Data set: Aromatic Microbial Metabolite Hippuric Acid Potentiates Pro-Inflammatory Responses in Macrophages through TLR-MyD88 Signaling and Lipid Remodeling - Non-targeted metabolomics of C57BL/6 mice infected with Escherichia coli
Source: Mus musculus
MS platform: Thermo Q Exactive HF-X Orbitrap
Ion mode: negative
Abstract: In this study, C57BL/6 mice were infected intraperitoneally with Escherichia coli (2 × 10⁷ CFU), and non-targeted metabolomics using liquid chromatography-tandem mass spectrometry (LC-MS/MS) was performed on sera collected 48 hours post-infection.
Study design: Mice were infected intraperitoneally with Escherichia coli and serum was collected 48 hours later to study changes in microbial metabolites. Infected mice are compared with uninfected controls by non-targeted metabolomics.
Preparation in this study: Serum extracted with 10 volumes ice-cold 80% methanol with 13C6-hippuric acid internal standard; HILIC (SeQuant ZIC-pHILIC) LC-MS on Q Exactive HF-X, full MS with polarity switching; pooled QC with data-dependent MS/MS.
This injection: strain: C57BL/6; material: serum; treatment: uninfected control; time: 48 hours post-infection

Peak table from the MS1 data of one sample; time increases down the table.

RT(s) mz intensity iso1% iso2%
914 115.076 1.3e6 - -
914 176.961 1.0e6 - -
915 196.939 1.6e6 - -
916 219.176 4.0e6 - -
918 166.054 9.3e5 6 -
921 196.939 1.6e6 - -
921 374.879 6.8e5 - -
921 174.952 6.6e5 - -
922 143.108 1.8e6 - -
925 87.045 9.4e5 - -
926 86.975 1.9e6 - -
928 219.175 3.9e6 - -
928 138.020 2.8e6 - -
928 101.061 1.3e6 - -
928 78.959 1.3e6 - -
928 73.029 6.3e5 - -
930 196.939 1.8e6 - -
930 121.029 1.5e6 - -
930 76.970 3.0e5 - -
931 96.970 1.3e6 - -
932 87.045 9.0e5 - -
933 86.975 1.9e6 - -
934 334.849 5.4e5 - -
934 174.964 2.5e5 - -
935 84.009 3.8e6 - -
935 275.882 1.4e6 18 -
935 256.872 5.7e5 - -
935 352.859 4.2e5 - -
939 93.035 3.3e6 - -
939 143.108 1.8e6 - -
939 121.029 1.5e6 - -
939 548.867 1.5e6 - -
939 101.061 1.3e6 - -
939 87.045 9.3e5 - -
939 234.936 6.9e5 - -
939 572.813 2.9e5 - -
939 74.994 2.5e5 - -
940 372.903 2.4e6 3 3
940 91.022 2.3e6 - -
940 194.906 2.1e6 - -
940 394.873 3.2e5 23 15
941 191.020 4.1e6 - -
941 570.849 8.4e5 - -
942 394.885 1.7e6 - -
942 143.108 1.5e6 - -
942 195.906 3.0e5 - -
943 91.022 2.3e6 - -
943 592.832 7.2e5 - -
943 122.968 4.9e5 - -
943 614.814 4.8e5 - -
943 94.993 2.5e5 - -
944 162.960 1.8e6 - -
944 416.867 1.7e6 - -
944 96.970 1.2e6 - -
944 438.849 1.1e6 - -
944 228.932 1.1e6 - -
944 636.796 4.7e5 - -
944 427.858 3.4e5 - -
946 144.975 4.9e6 - -
946 460.831 7.9e5 - -
946 89.024 5.7e5 - -
946 76.970 2.9e5 - -
946 291.899 2.9e5 - -
946 566.795 2.9e5 - -
946 544.813 2.5e5 - -
946 471.822 2.4e5 - -
946 680.760 2.4e5 - -
947 188.939 2.0e6 - -
947 346.867 8.8e5 - -
947 335.876 5.8e5 - -
947 456.832 4.7e5 - -
947 392.858 4.6e5 - -
947 478.813 4.5e5 - -
947 467.822 4.4e5 - -
947 414.840 3.8e5 - -
947 403.849 3.2e5 - -
947 482.813 3.2e5 - -
947 500.824 2.7e5 - -
947 172.958 2.5e5 - -
947 588.778 2.4e5 - -
948 452.832 1.1e6 - -
948 399.849 9.2e5 - -
948 388.858 8.4e5 - -
948 419.846 8.2e5 - -
948 472.828 6.9e5 - -
948 525.810 6.7e5 - -
948 96.988 5.9e5 - -
948 531.795 4.0e5 - -
948 366.863 3.3e5 - -
948 584.778 3.1e5 - -
948 520.805 3.1e5 - -
949 116.929 2.4e6 - -
949 558.796 7.7e5 - -
949 505.814 6.7e5 - -
949 611.778 5.2e5 - -
949 578.792 2.5e5 - -
950 145.983 1.1e6 - -
950 664.761 6.5e5 - -
950 631.775 4.4e5 - -
950 717.744 2.9e5 - -
950 770.725 2.9e5 - -
951 219.176 3.8e6 - -
951 647.440 2.6e5 - -
951 612.118 2.5e5 - -
952 91.022 2.4e6 - -
952 157.123 1.8e6 - -
952 736.084 2.8e5 - -
952 256.918 2.7e5 - -
953 236.931 2.1e6 - -
953 78.959 1.1e6 - -
953 700.762 6.1e5 - -
953 749.415 3.2e5 - -
955 218.921 4.3e6 - -
955 86.975 2.0e6 - -
955 228.924 4.6e5 - -
955 820.057 2.5e5 - -
955 468.841 2.4e5 - -
956 771.406 4.7e5 - -
956 140.966 2.4e5 - -
957 895.370 3.0e5 - -
957 166.961 2.8e5 - -
958 122.970 7.3e5 - -
959 521.823 1.4e6 - -
959 309.894 3.5e5 - -
959 447.348 3.3e5 - -
960 364.878 3.1e6 - -
960 320.885 2.4e6 - -
960 228.925 1.6e6 - -
960 234.917 7.4e5 - -
960 630.119 6.2e5 - -
960 739.761 6.2e5 - -
960 643.450 5.1e5 - -
960 402.883 3.8e5 - -
960 335.398 3.3e5 - -
961 393.864 4.3e6 - -
961 430.849 3.2e6 - -
961 400.852 1.1e6 - -
961 767.415 9.0e5 - -
961 362.891 6.9e5 - -
961 100.983 6.4e5 - -
961 683.775 6.3e5 - -
961 386.860 6.1e5 - -
961 302.903 5.6e5 - -
961 280.895 5.0e5 - -
961 188.960 4.6e5 - -
961 394.365 4.4e5 - -
961 150.962 4.3e5 - -
961 817.723 3.6e5 - -
961 845.725 3.3e5 - -
961 228.905 3.2e5 - -
961 427.852 3.1e5 - -
961 100.993 3.0e5 - -
961 825.062 2.9e5 - -
961 227.927 2.6e5 - -
962 324.885 2.9e6 - -
962 164.964 2.5e6 - -
962 228.958 1.9e6 - -
962 228.937 1.6e6 - -
962 400.880 1.3e6 - -
962 754.084 1.1e6 - -
962 101.989 1.0e6 - -
962 294.913 1.0e6 - -
962 686.778 9.8e5 - -
962 336.895 7.6e5 - -
962 744.744 7.4e5 - -
962 186.972 6.2e5 - -
962 680.770 5.4e5 - -
962 813.736 4.5e5 - -
962 100.002 4.4e5 - -
962 362.877 4.1e5 - -
962 480.334 4.0e5 - -
962 655.791 3.4e5 - -
962 134.973 3.2e5 - -
963 526.829 4.9e6 7 -
963 373.868 4.5e6 - -
963 348.888 4.2e6 - -
963 340.882 3.0e6 - -
963 633.295 1.6e6 - -
963 188.934 1.4e6 - -
963 294.894 1.3e6 - -
963 661.450 8.5e5 - -
963 696.772 8.3e5 - -
963 527.331 6.9e5 53 -
963 268.916 4.9e5 - -
963 188.961 3.5e5 - -
963 228.947 3.3e5 - -
963 294.944 3.2e5 - -
963 162.971 3.2e5 - -
963 400.803 3.1e5 - -
963 163.994 3.1e5 - -
965 479.832 3.0e6 - -
965 666.282 2.1e6 67 -
965 683.441 2.1e6 - -
965 228.925 2.1e6 - -
965 536.814 2.0e6 - -
965 440.886 2.0e6 - -
965 228.927 1.6e6 - -
965 789.405 1.4e6 - -
965 400.853 1.4e6 - -
965 334.886 1.2e6 - -
